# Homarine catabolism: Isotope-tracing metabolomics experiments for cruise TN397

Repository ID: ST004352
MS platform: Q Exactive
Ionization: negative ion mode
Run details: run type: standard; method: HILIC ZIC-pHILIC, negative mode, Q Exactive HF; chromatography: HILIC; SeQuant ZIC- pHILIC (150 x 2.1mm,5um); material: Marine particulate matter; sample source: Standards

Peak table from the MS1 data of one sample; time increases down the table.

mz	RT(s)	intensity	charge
143.555	630	2.3e5	-
310.102	630	5.3e4	-
203.056	631	6.2e4	-
169.051	631	5.2e4	-
143.070	632	1.1e5	-
101.035	632	7.4e4	-
95.975	633	1.4e5	-
201.040	633	7.1e4	-
96.976	634	4.3e5	-
213.089	634	6.5e4	-
240.049	634	6.1e4	-
95.060	634	4.9e4	-
188.064	635	1.4e5	-
100.039	635	1.4e5	-
185.045	635	6.6e4	-
125.060	635	5.5e4	-
210.931	637	6.3e4	-
141.055	637	6.1e4	-
78.918	637	5.9e4	-
84.027	637	5.3e4	-
116.034	637	4.4e4	-
76.987	638	3.4e5	-
122.035	638	3.0e5	-
61.002	638	2.2e5	-
69.008	638	2.1e5	-
76.003	638	1.7e5	-
104.024	638	7.4e4	-
179.057	638	7.0e4	-
108.039	638	6.2e4	-
94.004	638	6.0e4	-
203.093	638	5.9e4	-
123.067	638	5.0e4	-
107.037	639	8.3e4	-
185.083	639	7.1e4	-
201.078	639	6.1e4	-
225.089	639	6.0e4	-
115.003	640	2.6e5	-
213.073	640	7.6e4	-
112.039	640	7.0e4	-
158.046	640	6.4e4	-
226.915	640	4.0e4	-
113.035	641	1.7e5	-
116.024	641	1.6e5	-
120.019	641	7.6e4	-
139.937	641	4.6e4	-
305.012	642	9.7e4	-
146.064	645	9.2e4	-
347.011	646	1.7e5	-
137.023	647	2.5e5	-
155.034	647	1.3e5	-
111.044	647	1.3e5	-
347.099	647	6.3e4	-
167.043	647	4.2e4	-
119.060	648	1.0e5	-
184.062	648	7.4e4	-
191.093	648	5.1e4	-
228.089	648	5.0e4	-
95.060	649	4.9e4	-
124.062	649	4.2e4	-
127.050	650	1.3e5	-
194.939	650	5.2e4	-
61.018	651	4.1e5	-
122.035	651	2.6e5	-
319.028	651	6.7e4	-
162.078	651	6.0e4	-
104.024	651	5.7e4	-
164.046	651	5.6e4	-
204.089	651	4.9e4	-
93.020	651	4.5e4	-
151.051	652	5.1e4	-
93.000	652	4.2e4	-
141.055	653	1.4e5	-
235.954	653	1.1e5	-
214.081	653	1.0e5	-
112.014	653	7.1e4	-
119.034	653	4.3e4	-
185.045	653	1.9e5	-
97.065	653	1.7e5	-
61.037	653	7.2e4	-
151.039	653	5.3e4	-
88.039	654	1.9e5	-
161.083	654	7.6e4	-
183.067	654	5.6e4	-
174.078	654	5.3e4	-
92.049	655	1.4e5	-
147.029	656	9.0e4	-
94.931	656	4.6e4	-
112.998	657	1.4e5	-
129.055	657	6.8e4	-
80.011	657	5.4e4	-
61.043	657	5.1e4	-
99.044	657	4.1e4	-
61.998	659	1.4e5	-
61.001	660	3.7e5	-
121.029	661	2.5e5	-
82.960	661	6.9e4	-
171.138	662	4.7e4	-
165.019	663	3.2e5	-
61.027	663	1.0e5	-
128.034	665	1.2e5	-
